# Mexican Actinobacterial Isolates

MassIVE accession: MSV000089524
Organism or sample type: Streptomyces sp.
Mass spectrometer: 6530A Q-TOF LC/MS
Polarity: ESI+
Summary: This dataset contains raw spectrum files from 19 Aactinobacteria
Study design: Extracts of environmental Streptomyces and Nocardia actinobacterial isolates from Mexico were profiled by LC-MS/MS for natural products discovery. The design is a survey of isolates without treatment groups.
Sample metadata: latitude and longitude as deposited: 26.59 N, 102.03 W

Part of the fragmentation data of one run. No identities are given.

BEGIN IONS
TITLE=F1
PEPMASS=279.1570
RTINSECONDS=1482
247.081 12
187.075 16
125.054 5
124.982 100
111.042 10
96.090 6
81.073 5
END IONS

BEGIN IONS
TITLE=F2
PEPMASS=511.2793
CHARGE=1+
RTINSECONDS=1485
433.256 24
279.179 32
256.090 32
246.068 100
228.062 18
227.174 46
219.114 31
211.150 21
165.070 35
145.101 50
138.058 48
131.056 21
126.015 62
121.098 45
109.099 50
108.036 41
107.041 33
79.050 40
END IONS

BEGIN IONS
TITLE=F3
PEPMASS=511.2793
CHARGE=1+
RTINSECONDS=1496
430.234 31
400.223 46
378.193 30
350.134 33
349.154 42
282.120 31
251.164 39
251.136 61
223.110 48
214.086 38
193.096 38
165.059 46
150.051 37
148.078 46
145.065 60
139.083 52
122.061 100
109.097 36
END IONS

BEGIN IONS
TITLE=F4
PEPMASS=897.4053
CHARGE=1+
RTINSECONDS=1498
383.273 4
335.073 20
261.034 39
173.020 66
163.054 12
145.053 14
127.041 7
123.117 4
109.028 41
98.985 100
97.098 10
95.085 11
85.028 4
83.086 6
81.075 7
81.032 11
69.031 11
END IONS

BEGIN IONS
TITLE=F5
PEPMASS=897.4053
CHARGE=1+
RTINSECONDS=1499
335.075 16
261.036 26
173.020 52
163.058 5
127.041 7
109.031 19
98.985 100
95.088 6
81.035 11
67.053 5
57.029 5
55.056 5
END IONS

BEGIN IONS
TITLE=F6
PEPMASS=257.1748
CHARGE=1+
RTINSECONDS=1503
159.111 16
123.114 48
83.082 21
81.069 100
79.053 23
69.069 10
67.053 36
END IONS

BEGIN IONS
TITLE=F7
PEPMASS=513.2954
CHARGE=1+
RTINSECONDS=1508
404.218 85
398.231 57
287.184 48
281.184 89
279.179 51
270.100 60
253.193 100
241.156 68
213.163 45
195.113 49
173.087 47
167.081 43
161.098 45
143.075 44
133.102 48
123.119 44
100.036 86
95.090 68
END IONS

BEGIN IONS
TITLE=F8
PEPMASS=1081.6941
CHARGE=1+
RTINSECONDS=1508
441.281 32
409.209 20
399.233 30
382.210 24
367.168 20
342.194 19
327.237 20
324.217 20
299.162 20
296.129 22
267.229 34
253.180 29
243.108 46
199.178 28
197.125 31
185.133 53
157.135 41
86.096 100
END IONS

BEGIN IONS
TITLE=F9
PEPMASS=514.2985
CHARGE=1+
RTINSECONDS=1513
316.123 62
302.106 38
282.192 43
281.188 47
268.091 50
263.174 72
253.197 40
180.063 75
155.077 69
154.046 99
143.086 42
138.057 36
131.084 57
123.117 92
121.064 44
109.098 66
100.042 100
96.042 55
END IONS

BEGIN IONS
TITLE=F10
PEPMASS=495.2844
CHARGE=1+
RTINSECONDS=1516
435.249 56
356.234 44
337.129 41
265.135 54
263.180 53
253.195 59
228.094 43
194.108 38
166.046 89
165.059 46
148.034 59
139.085 70
121.098 81
117.073 52
96.046 59
83.049 45
80.053 53
67.052 100
END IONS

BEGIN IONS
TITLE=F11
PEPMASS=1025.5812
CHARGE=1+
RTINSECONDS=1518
421.221 25
404.217 100
402.245 29
386.209 86
336.205 37
298.176 24
296.217 25
291.160 27
282.109 48
254.159 21
253.198 30
238.173 22
218.044 25
181.056 24
175.147 48
154.048 58
126.045 29
126.015 63
END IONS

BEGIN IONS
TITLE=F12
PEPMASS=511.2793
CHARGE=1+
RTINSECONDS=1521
457.255 85
384.223 69
345.182 69
301.146 61
279.171 52
272.101 76
253.189 75
225.086 66
224.107 66
218.081 61
211.145 62
171.110 63
166.048 100
164.035 77
131.089 61
127.052 59
111.105 55
98.023 83
END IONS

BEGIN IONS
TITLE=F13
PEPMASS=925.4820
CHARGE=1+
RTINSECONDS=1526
420.217 34
326.169 41
321.176 25
251.174 32
246.073 32
221.095 39
220.058 28
195.106 28
183.079 32
164.031 30
135.076 26
121.100 42
119.087 100
109.099 34
100.039 83
87.043 30
83.050 28
55.015 25
END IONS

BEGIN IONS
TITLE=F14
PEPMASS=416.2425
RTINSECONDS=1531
136.082 8
135.081 18
120.088 25
119.085 100
108.090 5
107.085 16
91.054 5
END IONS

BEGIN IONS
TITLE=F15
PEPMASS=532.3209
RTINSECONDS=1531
133.065 12
120.088 22
119.085 100
91.055 5
END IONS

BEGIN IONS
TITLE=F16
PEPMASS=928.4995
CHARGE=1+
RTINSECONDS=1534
467.222 30
441.223 30
423.227 55
404.226 99
394.232 44
386.217 33
341.194 41
306.143 63
285.090 31
268.089 32
253.196 31
251.180 49
191.047 28
143.088 31
135.081 67
126.018 66
123.112 33
119.086 100
END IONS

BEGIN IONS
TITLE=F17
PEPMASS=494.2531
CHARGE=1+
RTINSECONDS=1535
187.147 10
135.075 5
119.084 19
81.050 5
80.049 100
77.035 5
END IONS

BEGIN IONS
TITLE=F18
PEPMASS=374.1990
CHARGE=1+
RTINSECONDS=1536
314.167 7
162.020 100
130.053 26
122.027 61
120.993 6
116.020 31
109.098 10
84.043 18
81.069 27
76.022 29
67.054 17
57.068 18
END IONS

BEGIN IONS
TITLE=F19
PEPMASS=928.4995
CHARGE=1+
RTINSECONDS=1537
466.260 44
422.229 54
392.257 32
341.192 62
323.191 26
187.102 36
180.062 26
169.096 44
154.049 88
147.078 34
138.050 37
135.079 54
123.058 42
119.084 100
109.101 30
107.087 29
101.056 34
69.032 38
END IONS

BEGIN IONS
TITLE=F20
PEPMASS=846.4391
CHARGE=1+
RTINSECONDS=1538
135.077 34
123.112 4
120.084 5
119.085 100
97.025 7
69.034 4
67.055 10
END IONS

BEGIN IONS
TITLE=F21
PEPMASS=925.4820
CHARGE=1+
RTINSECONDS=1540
426.164 46
357.186 46
339.188 60
241.148 47
223.111 88
218.085 100
205.161 40
181.061 54
171.114 43
153.072 44
147.119 50
135.081 79
133.063 58
119.087 75
107.081 91
107.049 58
105.064 58
81.032 53
END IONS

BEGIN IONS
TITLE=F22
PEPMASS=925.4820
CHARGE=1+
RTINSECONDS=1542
416.206 14
402.213 19
279.172 15
270.087 20
246.069 19
216.060 29
205.097 18
188.109 17
161.127 23
145.099 24
135.119 35
119.087 100
119.049 14
107.084 19
107.049 12
100.036 16
91.056 19
70.065 13
END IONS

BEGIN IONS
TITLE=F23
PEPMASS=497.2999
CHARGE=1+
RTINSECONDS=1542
323.193 31
317.193 19
281.182 18
253.193 57
226.136 26
204.110 19
194.074 28
168.049 32
165.065 84
164.069 60
157.097 20
143.080 30
141.063 21
139.086 75
123.115 31
123.042 52
109.099 21
97.074 100
END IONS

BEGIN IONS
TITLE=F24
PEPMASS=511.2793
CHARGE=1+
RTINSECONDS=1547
419.198 58
370.203 59
352.192 91
321.182 62
279.167 100
251.177 62
197.093 80
195.079 74
173.095 80
167.083 82
165.045 63
164.032 58
142.054 83
138.052 79
121.100 82
107.088 83
100.038 100
81.067 81
END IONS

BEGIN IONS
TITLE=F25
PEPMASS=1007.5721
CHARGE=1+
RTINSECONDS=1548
475.257 30
443.271 23
419.248 20
399.224 22
398.233 44
334.174 22
297.180 30
281.174 45
263.175 21
253.194 30
237.160 43
223.149 26
193.094 27
182.078 50
140.069 32
139.085 100
100.036 22
94.027 28
END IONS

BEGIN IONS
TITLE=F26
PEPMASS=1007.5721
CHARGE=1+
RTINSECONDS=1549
479.289 57
432.245 42
420.201 43
323.742 47
323.208 33
281.189 100
263.186 40
247.079 33
209.136 73
201.164 48
199.143 36
183.073 81
165.073 33
164.072 40
121.095 91
107.050 71
95.084 47
81.067 35
END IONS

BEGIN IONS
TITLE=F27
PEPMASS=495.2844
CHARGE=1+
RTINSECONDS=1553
441.247 60
405.265 41
369.170 43
351.169 42
303.165 56
248.093 56
229.153 100
196.189 53
186.094 88
165.064 93
153.063 47
133.095 59
131.045 51
123.115 75
119.084 55
107.048 48
81.068 78
71.046 60
END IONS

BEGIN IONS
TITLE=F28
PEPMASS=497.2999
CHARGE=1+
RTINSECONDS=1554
331.110 36
295.196 44
281.191 95
263.180 65
253.194 50
207.111 65
188.064 38
185.092 58
165.067 53
157.099 44
147.108 48
140.069 95
139.087 100
129.073 78
123.118 35
122.057 96
109.101 69
105.069 49
END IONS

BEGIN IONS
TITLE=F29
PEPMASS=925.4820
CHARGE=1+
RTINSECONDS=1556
464.241 11
420.211 27
402.197 29
392.203 16
385.176 15
366.205 14
364.191 11
306.179 10
253.163 12
190.103 9
152.026 14
142.052 16
135.081 65
119.085 100
107.085 38
91.051 10
69.031 15
55.056 9
END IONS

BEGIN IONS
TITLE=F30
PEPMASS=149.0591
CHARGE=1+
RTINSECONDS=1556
149.059 100
105.034 77
93.067 9
77.036 24
70.063 16
END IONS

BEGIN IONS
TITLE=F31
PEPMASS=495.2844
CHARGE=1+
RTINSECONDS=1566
260.079 19
251.254 20
251.179 29
247.101 20
230.075 34
229.162 55
228.058 26
186.084 32
166.047 41
165.064 100
164.067 46
147.118 33
140.065 18
133.099 24
119.088 34
107.046 21
105.070 56
80.047 23
END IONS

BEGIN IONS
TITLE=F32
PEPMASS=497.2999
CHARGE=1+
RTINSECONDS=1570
461.280 30
370.208 25
320.216 23
299.211 27
295.198 29
281.183 25
265.150 41
263.169 26
211.145 43
165.060 30
159.076 24
148.039 23
141.067 35
139.085 100
123.111 33
122.018 24
121.059 26
109.099 36
END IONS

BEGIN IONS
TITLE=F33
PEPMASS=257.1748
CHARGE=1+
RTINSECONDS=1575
147.107 5
123.119 94
95.089 8
81.069 100
57.071 50
54.955 5
END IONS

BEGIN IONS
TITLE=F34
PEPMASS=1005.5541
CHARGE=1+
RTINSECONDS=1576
495.308 22
491.174 49
477.262 24
415.482 34
357.177 24
353.152 28
337.157 22
278.181 33
203.113 81
181.096 46
165.056 62
133.103 26
126.056 41
122.058 100
112.079 47
109.096 81
91.054 27
79.055 37
END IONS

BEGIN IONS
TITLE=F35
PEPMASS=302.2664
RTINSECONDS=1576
286.047 55
244.254 13
225.123 30
209.127 5
206.058 31
146.107 12
106.087 40
97.099 53
88.073 100
57.065 10
END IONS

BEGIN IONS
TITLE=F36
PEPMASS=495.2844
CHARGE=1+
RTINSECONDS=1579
406.268 16
297.184 15
271.161 15
225.118 17
223.105 14
214.086 13
201.093 17
181.095 19
165.064 100
164.072 37
159.082 14
157.062 18
140.067 16
139.082 62
122.062 21
115.080 21
97.074 19
91.051 21
END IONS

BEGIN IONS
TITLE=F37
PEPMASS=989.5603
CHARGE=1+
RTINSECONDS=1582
477.272 100
459.246 39
442.235 18
441.260 41
285.185 19
269.192 18
255.170 19
248.194 24
213.087 24
193.095 28
189.083 18
176.072 26
166.049 20
164.074 18
147.085 22
136.074 20
119.050 18
115.083 29
END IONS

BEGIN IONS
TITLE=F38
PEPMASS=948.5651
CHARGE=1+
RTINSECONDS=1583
464.673 5
437.193 8
313.275 100
235.142 22
201.183 7
137.130 20
123.107 18
57.069 19
END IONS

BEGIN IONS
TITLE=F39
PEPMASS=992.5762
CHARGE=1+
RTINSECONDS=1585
462.289 28
461.280 52
374.193 22
281.193 23
253.189 38
243.160 26
221.131 32
193.086 22
181.097 56
177.095 24
176.104 27
168.062 24
166.054 36
165.070 24
164.063 22
148.037 100
139.085 55
122.062 25
END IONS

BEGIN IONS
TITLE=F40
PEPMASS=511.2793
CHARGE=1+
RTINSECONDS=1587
476.238 49
420.222 75
347.205 63
295.197 39
295.161 42
292.130 42
229.174 47
209.088 46
197.079 50
165.060 100
159.079 64
145.066 79
143.081 43
126.055 55
121.067 42
112.036 42
100.039 48
97.097 40
END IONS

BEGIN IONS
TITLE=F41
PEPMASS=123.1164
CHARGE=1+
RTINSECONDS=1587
123.114 100
95.084 26
81.069 34
79.048 9
END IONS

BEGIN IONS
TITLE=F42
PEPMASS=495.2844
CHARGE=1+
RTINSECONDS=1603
295.185 42
283.193 22
279.175 59
277.163 38
269.193 100
263.162 43
251.106 24
209.056 29
178.085 29
177.118 23
165.063 30
164.071 42
140.070 41
139.082 44
121.061 26
97.072 33
80.049 37
77.037 28
END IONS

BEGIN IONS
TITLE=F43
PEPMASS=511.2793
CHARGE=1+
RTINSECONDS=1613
430.240 84
420.213 100
352.189 58
304.131 49
303.180 48
297.189 42
295.163 51
293.205 41
253.195 35
237.153 43
221.096 65
213.158 38
197.130 51
181.065 43
164.032 51
147.076 41
126.018 43
95.083 39
END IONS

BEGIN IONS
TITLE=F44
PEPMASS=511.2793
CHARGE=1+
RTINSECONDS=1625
436.232 27
374.130 60
341.126 36
328.219 30
266.117 33
251.178 37
233.137 21
216.061 44
213.166 31
197.125 37
179.084 42
165.065 44
155.082 100
142.046 44
138.050 52
109.100 23
100.038 25
81.072 40
END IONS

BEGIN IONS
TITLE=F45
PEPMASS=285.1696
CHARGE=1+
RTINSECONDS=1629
253.170 10
203.096 58
121.011 100
118.998 46
85.082 6
END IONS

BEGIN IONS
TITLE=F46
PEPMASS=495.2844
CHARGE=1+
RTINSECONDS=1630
459.250 70
441.244 44
392.225 42
369.236 25
344.165 21
339.222 42
291.123 27
290.685 20
271.167 25
208.068 20
204.102 33
197.093 29
166.047 26
165.063 100
164.069 34
140.047 21
139.085 82
70.061 20
END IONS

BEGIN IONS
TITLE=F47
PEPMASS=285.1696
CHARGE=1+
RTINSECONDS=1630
175.143 12
145.117 43
121.010 100
118.995 6
END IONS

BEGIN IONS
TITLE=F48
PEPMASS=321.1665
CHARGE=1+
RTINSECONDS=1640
156.125 4
100.075 37
72.043 19
57.069 100
END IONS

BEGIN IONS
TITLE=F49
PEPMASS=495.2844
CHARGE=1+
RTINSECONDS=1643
477.279 25
459.270 36
449.267 23
308.115 24
283.202 29
265.204 25
240.100 20
219.112 24
204.087 39
173.128 26
165.066 100
145.100 21
140.071 24
139.082 30
133.065 29
115.088 40
109.098 20
70.062 32
END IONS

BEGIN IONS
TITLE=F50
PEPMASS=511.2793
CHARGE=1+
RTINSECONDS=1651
403.180 41
392.221 87
350.199 75
321.185 42
295.203 38
269.186 100
256.094 65
227.183 79
211.147 51
173.094 88
161.062 37
145.066 45
143.078 37
123.114 46
119.056 48
100.038 48
97.031 50
57.070 80
END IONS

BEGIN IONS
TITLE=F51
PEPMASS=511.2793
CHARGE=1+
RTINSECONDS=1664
464.242 37
420.209 29
374.165 84
351.182 49
334.174 24
279.162 35
269.193 54
265.157 55
257.163 27
164.068 44
147.121 27
126.019 42
123.121 28
109.101 30
103.075 31
100.038 73
91.054 100
85.105 24
END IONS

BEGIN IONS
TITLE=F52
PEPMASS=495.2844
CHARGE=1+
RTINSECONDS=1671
477.280 21
459.267 44
329.189 19
279.166 23
269.188 24
262.152 36
261.169 25
255.172 22
249.169 30
230.073 28
177.124 21
165.061 29
139.087 100
137.062 19
120.042 33
107.085 30
89.056 22
81.039 32
END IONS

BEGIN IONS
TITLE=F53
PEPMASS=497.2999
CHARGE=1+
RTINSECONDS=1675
462.246 54
443.254 36
418.275 33
399.262 27
341.180 26
305.187 30
303.208 29
221.126 29
204.097 55
201.089 42
181.093 46
169.097 28
165.060 61
161.092 46
140.069 40
139.083 100
122.057 26
109.103 30
END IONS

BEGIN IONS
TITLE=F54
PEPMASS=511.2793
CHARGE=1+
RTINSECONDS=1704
476.267 35
410.243 62
402.219 36
381.194 38
352.197 100
351.184 49
313.218 51
297.187 49
264.095 65
216.104 35
206.073 64
185.068 49
183.078 48
164.032 60
150.019 40
147.076 36
133.098 35
109.060 33
END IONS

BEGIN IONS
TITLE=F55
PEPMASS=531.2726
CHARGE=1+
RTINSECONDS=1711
133.064 13
119.084 100
107.083 14
91.053 5
85.024 6
73.030 6
END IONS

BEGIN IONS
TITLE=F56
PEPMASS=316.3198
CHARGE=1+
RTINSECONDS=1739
298.674 15
106.085 100
61.039 62
END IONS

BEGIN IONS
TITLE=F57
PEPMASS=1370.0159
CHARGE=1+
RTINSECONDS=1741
948.056 5
552.310 6
551.505 100
550.487 20
540.789 6
537.464 34
524.458 10
468.852 7
398.706 10
299.256 9
235.230 5
137.131 66
121.098 56
95.086 13
81.066 30
71.089 72
70.073 18
57.069 81
END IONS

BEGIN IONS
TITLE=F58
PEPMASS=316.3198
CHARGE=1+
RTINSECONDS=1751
106.084 100
102.086 27
73.033 23
END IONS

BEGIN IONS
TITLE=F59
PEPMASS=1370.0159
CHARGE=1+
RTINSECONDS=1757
552.444 6
551.528 100
550.501 33
537.431 17
525.730 11
524.478 22
524.143 9
123.113 38
86.104 74
85.098 83
71.087 61
57.077 24
END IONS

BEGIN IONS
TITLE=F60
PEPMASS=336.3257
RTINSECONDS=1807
217.197 46
175.153 14
133.096 20
100.079 35
97.099 100
69.073 14
55.056 54
END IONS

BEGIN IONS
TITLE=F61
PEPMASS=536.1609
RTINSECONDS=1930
341.018 7
326.962 7
281.045 100
223.067 30
147.062 60
END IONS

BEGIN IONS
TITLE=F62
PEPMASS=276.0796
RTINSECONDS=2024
258.063 11
246.958 8
244.788 10
244.052 100
243.044 30
242.032 34
235.045 10
234.983 15
231.051 13
229.288 9
229.019 26
226.040 14
217.032 10
212.086 30
210.072 23
205.964 26
193.957 51
END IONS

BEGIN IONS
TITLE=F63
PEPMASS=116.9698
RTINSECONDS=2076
100.072 18
98.958 30
75.922 100
74.935 57
72.940 16
57.932 45
END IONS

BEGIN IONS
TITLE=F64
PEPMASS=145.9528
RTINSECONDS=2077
110.007 100
101.965 14
100.958 14
99.968 25
98.954 31
85.941 13
84.024 11
69.934 6
66.017 10
59.931 41
END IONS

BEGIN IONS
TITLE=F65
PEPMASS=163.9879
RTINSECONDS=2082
123.087 7
122.962 100
100.952 4
95.954 64
82.013 33
81.934 12
END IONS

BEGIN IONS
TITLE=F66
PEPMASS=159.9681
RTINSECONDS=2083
115.987 7
100.931 16
98.973 6
97.968 100
73.934 5
56.943 32
END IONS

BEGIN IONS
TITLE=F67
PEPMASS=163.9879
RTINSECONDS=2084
122.963 100
118.960 43
95.953 95
85.946 28
61.929 5
END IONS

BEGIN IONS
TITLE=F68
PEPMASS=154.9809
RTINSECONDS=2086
113.959 59
113.496 16
72.932 10
52.938 100
END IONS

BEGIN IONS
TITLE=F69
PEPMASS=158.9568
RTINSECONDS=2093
113.963 21
99.978 5
99.934 33
97.968 12
96.962 86
72.937 100
57.936 18
END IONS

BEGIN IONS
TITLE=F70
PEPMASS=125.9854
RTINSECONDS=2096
97.955 6
97.930 23
89.939 5
84.962 100
END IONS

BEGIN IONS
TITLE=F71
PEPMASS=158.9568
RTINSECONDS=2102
140.950 13
113.964 100
112.954 30
99.965 4
99.934 40
96.969 66
71.952 5
71.928 18
END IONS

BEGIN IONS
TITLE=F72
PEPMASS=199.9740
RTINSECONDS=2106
158.941 15
140.959 28
115.979 15
112.954 100
85.061 20
69.067 39
END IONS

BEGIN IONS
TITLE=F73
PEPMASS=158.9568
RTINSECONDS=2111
128.951 30
114.114 17
113.962 9
72.935 100
END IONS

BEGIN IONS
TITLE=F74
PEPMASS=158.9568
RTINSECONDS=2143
122.965 16
117.931 12
96.982 26
72.985 100
72.940 23
56.942 10
END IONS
